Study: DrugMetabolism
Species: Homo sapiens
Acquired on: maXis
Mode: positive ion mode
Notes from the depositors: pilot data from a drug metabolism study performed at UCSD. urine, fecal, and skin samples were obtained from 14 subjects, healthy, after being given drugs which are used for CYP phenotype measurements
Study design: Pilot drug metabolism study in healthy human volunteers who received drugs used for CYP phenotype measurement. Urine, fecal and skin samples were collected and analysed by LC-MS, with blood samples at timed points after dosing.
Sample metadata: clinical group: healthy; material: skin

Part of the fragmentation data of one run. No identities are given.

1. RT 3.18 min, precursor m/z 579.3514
[
89.0553  71
102.0618  53
133.0806  100
155.0995  43
177.1081  67
337.1038  39
366.1359  44
367.1461  38
577.3325  71
579.3438  77
]

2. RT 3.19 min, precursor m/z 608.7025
[
87.0353  17
89.0532  74
102.0614  27
133.0806  100
155.0936  19
166.0850  22
177.1082  87
199.1209  24
221.1387  33
265.1617  23
]

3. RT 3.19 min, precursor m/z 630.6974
[
89.0533  41
133.0813  80
166.0860  38
177.1081  35
188.1022  21
199.1191  15
221.1366  23
628.6764  15
629.0092  20
630.6918  100
]

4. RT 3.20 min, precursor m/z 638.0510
[
89.0536  47
102.0624  20
124.0757  40
133.0833  100
155.0945  36
177.1098  53
199.1227  30
221.1358  43
243.1489  26
265.1633  23
]

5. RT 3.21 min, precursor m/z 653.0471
[
87.0373  9
89.0540  18
133.0808  31
144.0710  9
177.1110  20
265.1580  8
337.1032  100
337.2020  8
338.1064  20
651.3593  9
]

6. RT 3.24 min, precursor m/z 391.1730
[
175.0952  2
203.1223  4
213.1057  2
227.1255  2
231.1240  3
245.1382  3
355.2130  5
373.2203  16
389.1932  8
391.1719  100
]

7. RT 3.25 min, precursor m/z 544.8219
[
89.0532  42
102.0627  18
124.0758  44
133.0812  81
146.0891  25
155.0947  19
177.1088  36
335.1820  19
337.1032  100
543.2783  36
]

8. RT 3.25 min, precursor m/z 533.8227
[
80.0484  26
87.0374  24
89.0531  50
102.0622  58
124.0765  54
133.0815  100
146.0916  56
155.0978  43
177.1110  84
221.1367  27
]

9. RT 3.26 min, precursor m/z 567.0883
[
89.0530  76
124.0745  38
133.0819  100
146.0914  30
155.0963  39
168.1042  20
177.1094  81
337.1019  21
565.3030  30
565.3571  24
]

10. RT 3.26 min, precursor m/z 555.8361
[
89.0535  65
124.0756  25
133.0815  100
155.0956  37
166.0886  19
168.1073  22
177.1086  55
199.1229  24
221.1354  29
553.3276  38
]

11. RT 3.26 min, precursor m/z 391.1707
[
133.0954  7
149.0918  16
163.0742  7
213.1064  6
217.1414  9
305.1339  6
373.2242  23
389.1565  9
389.1958  36
391.1717  100
]

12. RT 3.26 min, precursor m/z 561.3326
[
87.0396  30
89.0528  78
124.0758  46
133.0812  100
155.0968  43
166.0880  35
177.1093  45
221.1351  29
232.1289  40
337.1057  52
]

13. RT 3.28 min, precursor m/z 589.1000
[
80.0483  19
89.0526  53
102.0639  21
124.0741  23
133.0813  100
146.0882  25
155.0972  23
177.1097  55
199.1214  23
221.1396  24
]

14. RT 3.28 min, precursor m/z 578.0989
[
89.0534  61
133.0810  92
155.0948  24
177.1095  65
199.1208  24
337.1050  57
365.1367  100
366.1387  31
575.3329  21
576.3220  29
]

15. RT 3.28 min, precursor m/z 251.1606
[
109.0531  6
151.0400  5
151.0674  6
189.1326  6
191.0978  5
196.1417  5
228.9881  6
229.0958  5
233.1487  17
251.1603  100
]

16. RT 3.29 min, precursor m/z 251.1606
[
95.0781  4
103.0376  5
137.0534  4
137.0926  7
140.9903  8
153.0650  5
186.0494  6
205.1640  4
233.0650  6
251.1601  100
]

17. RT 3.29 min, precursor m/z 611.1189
[
89.0527  65
102.0632  33
124.0771  26
133.0822  100
146.0926  38
155.0942  55
168.0997  23
177.1074  55
199.1262  37
609.3342  47
]

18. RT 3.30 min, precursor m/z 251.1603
[
105.0276  12
189.1660  5
199.0982  5
214.9993  6
215.0911  5
235.0373  5
235.1140  6
244.1280  6
249.1448  6
251.1584  100
]

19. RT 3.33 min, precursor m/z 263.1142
[
113.0917  2
139.0325  4
261.1091  100
263.1151  27
]

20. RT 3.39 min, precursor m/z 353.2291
[
101.0532  4
195.0827  4
209.1198  4
217.1307  3
258.0999  4
344.0128  3
351.1413  3
351.1799  5
351.2131  11
353.2283  100
]

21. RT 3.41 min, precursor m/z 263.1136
[
261.1085  100
263.1133  26
]

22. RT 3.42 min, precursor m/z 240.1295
[
105.0281  20
117.0860  11
123.0398  2
163.0723  100
164.0752  7
]

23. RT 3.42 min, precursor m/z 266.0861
[
105.0275  97
163.0745  30
165.0878  26
182.9740  25
205.0090  25
208.9496  25
212.9804  54
235.0013  70
253.0145  100
254.0146  55
]

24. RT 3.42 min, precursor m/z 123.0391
[
79.0474  41
105.0323  5
123.0410  100
]

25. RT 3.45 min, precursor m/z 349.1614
[
149.0547  6
163.0679  3
181.0409  4
182.0524  4
226.0692  6
233.0779  9
244.0807  3
347.1437  32
347.1787  4
349.1619  100
]

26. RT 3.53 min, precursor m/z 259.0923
[
259.0925  100
]

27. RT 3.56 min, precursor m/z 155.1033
[
81.0262  4
81.0629  6
93.0695  3
95.0430  9
95.0810  4
109.0950  100
110.0972  3
127.1047  3
137.0929  32
155.1037  32
]

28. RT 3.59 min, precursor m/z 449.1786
[
133.0596  6
181.1167  2
193.1224  2
194.1211  2
229.0663  2
241.1429  2
333.0966  2
447.1944  2
447.2618  7
449.1777  100
]

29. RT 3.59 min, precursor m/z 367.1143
[
113.0517  7
152.9902  6
180.9867  19
199.0001  9
207.1439  8
349.2020  7
365.1337  73
365.1918  18
365.2220  13
367.1169  100
]

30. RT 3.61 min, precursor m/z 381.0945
[
107.0786  2
233.0753  33
240.1579  2
241.1062  2
258.0949  2
353.0632  2
379.1693  3
379.2039  5
379.2339  3
381.0945  100
]

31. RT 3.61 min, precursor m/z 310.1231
[
99.0734  13
100.0166  30
116.0118  21
118.0287  21
166.9536  100
223.0180  14
254.0633  22
275.1971  24
293.2085  25
310.1210  24
]

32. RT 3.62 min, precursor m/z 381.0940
[
97.0612  6
149.0507  6
233.0780  19
259.1348  6
358.1838  6
363.2098  7
365.2412  8
379.2074  37
379.2511  10
381.0942  100
]

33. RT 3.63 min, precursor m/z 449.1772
[
89.0511  2
149.0194  8
149.0562  17
150.0236  2
193.0801  4
229.0661  3
281.0992  1
333.0938  5
447.2422  4
449.1784  100
]

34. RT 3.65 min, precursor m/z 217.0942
[
81.0624  9
105.0257  14
149.0243  10
178.9574  8
185.0865  9
195.0246  8
195.9321  8
196.9589  9
199.1687  9
217.0961  100
]

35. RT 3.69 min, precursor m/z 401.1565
[
109.0965  6
163.0752  6
227.1277  6
267.1595  7
270.0748  7
399.0799  7
399.1717  8
399.2306  22
399.3013  6
401.1577  100
]

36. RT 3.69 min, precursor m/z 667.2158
[
227.1437  11
228.1475  15
337.1058  62
353.0994  100
549.2274  15
609.2518  41
610.2545  33
664.3765  13
665.3406  12
665.4539  17
]

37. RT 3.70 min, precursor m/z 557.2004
[
137.0920  5
145.0987  5
279.1938  7
365.1329  5
381.1920  5
415.2327  4
543.3242  4
554.2829  6
555.2748  10
557.1993  100
]

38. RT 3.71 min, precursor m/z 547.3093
[
213.1093  24
227.1231  24
233.0784  18
337.1059  100
338.1090  22
355.2112  20
359.2074  18
511.2929  36
529.2975  34
545.3173  33
]

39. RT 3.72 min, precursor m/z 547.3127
[
199.0921  11
227.1256  23
261.1064  15
337.1041  100
338.1047  23
359.1987  13
511.2913  13
529.2889  18
545.2701  15
545.3303  34
]

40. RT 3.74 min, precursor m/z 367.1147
[
149.0533  2
193.1067  2
233.0795  3
341.1003  2
349.2366  3
363.0032  2
365.1343  77
365.1909  9
365.2255  6
367.1155  100
]

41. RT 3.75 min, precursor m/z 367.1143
[
105.0238  5
123.0413  5
153.1293  4
159.0802  4
233.0710  6
303.1736  4
365.1360  99
365.1965  13
365.2325  8
367.1145  100
]

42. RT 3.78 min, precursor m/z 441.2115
[
149.0552  100
150.0584  15
163.0718  36
173.0798  27
193.0792  13
233.0763  20
307.1196  22
365.1615  20
439.1377  91
439.1888  16
]

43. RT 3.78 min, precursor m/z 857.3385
[
95.0831  10
207.1197  10
221.1474  8
506.4615  8
548.2815  10
797.3174  12
854.4374  10
855.4286  14
855.4948  10
857.3389  100
]

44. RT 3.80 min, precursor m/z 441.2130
[
85.0576  23
149.0541  75
150.0610  19
163.0733  100
193.0831  27
233.0775  17
261.1334  31
307.1259  21
439.1283  74
439.2641  21
]

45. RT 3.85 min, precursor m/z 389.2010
[
140.0008  9
153.9986  15
163.0048  8
182.0296  20
210.0630  57
219.0614  9
238.0946  61
266.1256  100
267.1279  7
329.1476  8
]

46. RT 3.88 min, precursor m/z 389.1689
[
121.0273  7
147.1100  11
313.2139  8
329.1461  12
352.2847  10
375.1641  8
387.0482  7
387.1429  7
387.2363  12
389.1676  100
]

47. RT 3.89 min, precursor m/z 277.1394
[
141.1186  2
175.9752  2
190.1309  2
203.1805  3
224.1079  2
236.9175  2
261.1595  2
261.2216  2
272.1679  2
277.1392  100
]

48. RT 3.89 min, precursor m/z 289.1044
[
80.9404  6
88.0698  10
141.0122  12
159.0152  6
178.9992  6
179.1038  9
201.7698  8
225.1255  6
251.1766  9
289.1010  100
]

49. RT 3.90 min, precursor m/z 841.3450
[
141.0873  4
721.3027  6
721.3589  3
722.3071  3
781.3292  17
782.3322  9
838.4846  3
839.4283  3
839.4778  3
841.3447  100
]

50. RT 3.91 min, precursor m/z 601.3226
[
117.0866  58
175.1343  23
227.1248  32
365.1337  43
397.2215  31
413.2166  47
583.3079  38
584.3165  18
598.3272  100
599.3282  23
]

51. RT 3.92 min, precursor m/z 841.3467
[
279.1743  2
339.1938  2
601.2585  2
661.2924  1
721.3048  7
722.3132  2
781.3260  17
782.3250  6
783.3366  2
841.3470  100
]

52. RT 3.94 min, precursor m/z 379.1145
[
133.0623  2
163.0664  3
209.0869  2
247.1343  3
265.1220  2
280.1351  2
359.2650  3
363.2168  2
377.2334  5
379.1142  100
]

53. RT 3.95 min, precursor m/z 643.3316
[
213.1065  19
227.1271  27
365.1382  11
383.2023  12
453.1835  12
455.2293  34
469.2446  12
640.3325  17
641.2811  100
641.3436  20
]

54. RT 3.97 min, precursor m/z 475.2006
[
89.0546  7
117.0848  8
149.0196  8
149.0549  29
163.0709  53
193.0852  9
355.1652  10
415.1877  21
473.2484  8
475.2066  100
]

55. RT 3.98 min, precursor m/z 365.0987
[
149.0563  1
180.9871  12
181.9748  1
211.0908  2
241.1429  1
243.0922  2
299.0507  2
363.1739  1
363.2106  3
365.0991  100
]

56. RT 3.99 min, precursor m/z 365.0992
[
162.9777  3
180.9873  31
183.1047  3
193.0884  4
237.0538  10
255.0611  7
263.0669  3
293.1124  3
363.1801  9
365.1006  100
]

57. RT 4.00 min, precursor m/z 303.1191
[
161.0925  4
172.0740  4
175.0211  4
181.0797  4
190.0922  4
197.0095  3
225.0441  4
228.1731  3
265.2120  4
303.1196  100
]

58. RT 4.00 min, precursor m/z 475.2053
[
89.0541  17
131.0791  11
163.0728  100
257.0971  23
262.1078  12
355.1661  11
356.1652  9
415.1903  30
473.2473  11
475.2058  94
]

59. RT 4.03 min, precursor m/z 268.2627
[
125.0846  6
135.1133  6
151.1122  6
185.0910  7
189.1725  6
195.1410  6
205.1913  5
249.1459  7
251.1979  5
268.2635  100
]

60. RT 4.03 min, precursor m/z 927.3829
[
567.2516  1
687.2958  2
747.3245  2
807.3420  4
808.3488  2
867.3628  10
868.3643  4
869.3779  1
925.3680  1
927.3839  100
]

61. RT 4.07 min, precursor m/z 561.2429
[
187.0497  16
199.1457  9
245.1399  7
259.1679  11
289.1816  8
441.1982  18
501.2201  22
541.3411  7
559.3218  19
561.2476  100
]

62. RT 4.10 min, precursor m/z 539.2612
[
187.0499  100
227.1613  18
243.1161  44
299.1779  69
300.1779  35
471.3468  17
479.2426  43
480.2323  18
521.3328  23
537.3418  23
]

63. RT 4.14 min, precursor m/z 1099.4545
[
418.2385  1
537.2806  1
859.3711  1
979.3959  2
1039.4332  6
1040.4336  3
1041.4482  1
1095.5051  1
1097.4351  2
1099.4565  100
]

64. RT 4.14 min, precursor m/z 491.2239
[
149.0555  6
334.0955  100
335.0982  12
336.0941  2
371.0793  2
475.1061  6
491.2245  3
]

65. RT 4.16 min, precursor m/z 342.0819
[
105.0284  100
149.0559  98
150.0573  12
163.0724  22
212.9836  10
238.9981  11
265.0147  27
283.0245  91
284.0269  12
342.0852  19
]

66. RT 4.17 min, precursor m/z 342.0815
[
105.0276  87
149.0558  100
150.0604  11
163.0719  24
238.9989  20
265.0127  19
283.0255  74
284.0265  11
285.0230  10
342.0833  22
]

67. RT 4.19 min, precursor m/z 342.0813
[
105.0280  98
149.0559  100
150.0594  15
163.0704  25
265.0156  25
281.0271  10
283.0248  98
284.0294  16
340.1062  14
342.0819  19
]

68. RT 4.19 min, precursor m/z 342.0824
[
105.0271  100
106.0328  9
149.0553  83
163.0716  27
238.9981  14
265.0126  14
283.0241  70
284.0284  10
340.1098  18
342.0802  15
]

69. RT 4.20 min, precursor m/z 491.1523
[
149.0558  6
334.0951  100
335.0980  10
336.0937  3
371.0820  2
475.1052  7
]

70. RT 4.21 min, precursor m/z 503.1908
[
105.0278  3
149.0559  100
150.0588  10
193.0835  20
293.0997  7
337.1260  12
]

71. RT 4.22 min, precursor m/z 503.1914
[
99.0389  3
105.0288  4
149.0558  100
150.0593  11
193.0840  17
293.1006  10
337.1278  14
338.1297  3
]

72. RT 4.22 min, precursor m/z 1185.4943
[
885.4003  1
886.3733  1
945.4058  2
1005.4500  3
1065.4474  3
1066.4587  3
1125.4766  6
1126.4718  4
1127.4824  1
1185.4928  100
]

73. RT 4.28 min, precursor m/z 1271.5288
[
299.1556  1
529.2795  1
1091.4886  1
1151.4951  1
1152.4697  1
1211.5298  2
1212.5073  2
1213.5286  1
1267.5753  1
1271.5288  100
]

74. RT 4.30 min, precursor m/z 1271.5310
[
710.3636  1
972.4355  1
1151.4910  2
1152.4851  2
1153.5013  1
1211.5154  7
1212.5156  2
1241.6494  1
1267.5851  2
1271.5303  100
]

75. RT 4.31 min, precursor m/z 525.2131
[
149.0556  11
193.0815  3
211.0756  3
253.1374  3
261.1078  5
305.0998  8
306.1026  3
409.1281  7
523.3065  4
525.2089  100
]

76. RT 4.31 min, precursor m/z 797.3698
[
144.0767  23
183.1122  63
265.0980  100
321.1604  84
322.1700  25
377.2242  74
437.2446  41
737.3474  31
794.4254  24
795.4279  21
]

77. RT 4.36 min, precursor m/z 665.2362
[
335.1201  4
337.1031  88
338.1084  17
351.1190  100
352.1256  28
353.1268  3
355.1543  4
355.2896  2
662.3928  2
663.4288  23
]

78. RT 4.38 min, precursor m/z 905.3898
[
337.1066  3
545.2598  4
605.2841  4
665.3015  3
785.3494  4
845.3756  14
846.3699  4
903.4936  3
903.5458  4
905.3902  100
]

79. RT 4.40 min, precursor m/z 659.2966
[
244.1532  2
289.1183  5
337.1028  17
338.1075  3
345.1787  100
346.1812  19
603.4078  3
657.3962  3
]

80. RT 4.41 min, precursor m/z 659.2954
[
89.0551  8
149.0531  5
337.1070  34
338.1057  7
345.1801  100
346.1291  5
346.1839  17
347.1591  38
657.3582  6
657.4259  5
]

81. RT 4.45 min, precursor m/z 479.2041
[
133.0809  4
165.0866  3
379.2865  3
459.3134  4
476.3027  4
476.5812  4
477.2097  5
477.2533  7
477.2915  9
479.2036  100
]

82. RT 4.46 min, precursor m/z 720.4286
[
89.0514  7
221.1370  15
365.1369  8
381.1107  5
716.6749  5
717.4042  7
717.4435  6
717.9571  9
718.4437  15
720.4250  100
]

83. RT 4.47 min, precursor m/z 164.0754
[
105.0281  100
106.0313  16
164.0764  28
]

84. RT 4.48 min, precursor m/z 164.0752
[
105.0281  100
106.0320  10
164.0755  26
]

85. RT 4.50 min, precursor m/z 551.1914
[
105.0292  4
149.0559  100
150.0589  14
163.0707  4
193.0829  33
194.0863  6
341.1016  6
385.1301  5
548.3683  2
549.3484  5
]

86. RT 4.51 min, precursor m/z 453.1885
[
109.1061  1
136.0772  1
147.0721  1
163.1305  1
177.1119  1
273.1733  1
435.3184  1
451.2717  1
451.3044  1
453.1876  100
]

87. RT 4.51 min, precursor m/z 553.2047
[
89.0532  5
133.0811  7
146.0894  3
149.0555  20
177.1081  3
193.0847  8
333.0917  6
551.3227  3
551.5674  2
553.2052  100
]

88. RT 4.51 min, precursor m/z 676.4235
[
89.0539  42
102.0632  20
133.0813  47
168.1038  16
177.1080  57
221.1374  21
247.2041  19
337.1026  100
365.1342  98
674.4180  20
]

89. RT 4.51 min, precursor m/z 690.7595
[
80.0471  29
89.0544  75
133.0805  67
177.1086  100
188.1022  32
210.1157  27
221.1373  28
243.1515  25
311.2016  25
451.2297  27
]

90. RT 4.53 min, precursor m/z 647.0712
[
85.0952  24
87.0381  26
89.0533  61
133.0811  92
146.0906  33
155.0966  33
177.1080  100
199.1248  26
221.1356  29
291.2311  30
]

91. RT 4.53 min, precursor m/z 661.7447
[
89.0536  71
124.0759  44
133.0819  92
155.0959  29
177.1091  97
221.1373  40
243.1491  29
247.2032  31
291.2331  32
365.1342  100
]

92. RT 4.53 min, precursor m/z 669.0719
[
89.0543  57
133.0820  100
144.0742  39
146.0882  33
155.0960  30
166.0864  32
177.1119  90
188.0988  42
667.0636  63
667.4032  84
]

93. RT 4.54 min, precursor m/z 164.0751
[
105.0279  100
106.0316  10
164.0756  37
]

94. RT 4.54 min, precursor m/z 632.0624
[
89.0537  56
121.0588  19
124.0762  26
133.0810  100
146.0909  16
155.0953  29
165.0869  17
177.1091  64
199.1229  34
221.1369  29
]

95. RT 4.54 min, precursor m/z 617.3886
[
89.0533  62
124.0761  32
133.0811  100
146.0907  16
155.0963  26
165.0885  18
177.1089  83
199.1224  26
221.1356  35
291.2281  23
]

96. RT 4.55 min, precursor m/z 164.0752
[
105.0279  100
106.0313  11
164.0752  37
]

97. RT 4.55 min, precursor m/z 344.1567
[
105.0280  14
163.0721  100
164.0752  11
]

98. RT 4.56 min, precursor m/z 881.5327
[
89.0538  3
133.0819  7
177.1094  4
247.2036  2
291.2314  3
849.0222  2
878.5139  4
879.0450  15
879.5488  15
881.5268  100
]

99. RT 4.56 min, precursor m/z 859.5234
[
89.0528  4
133.0814  7
177.1095  5
221.1371  3
247.2042  3
291.2303  4
856.5040  4
857.0331  13
857.5338  13
859.5132  100
]

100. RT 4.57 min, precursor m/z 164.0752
[
105.0280  100
106.0316  10
164.0755  35
]
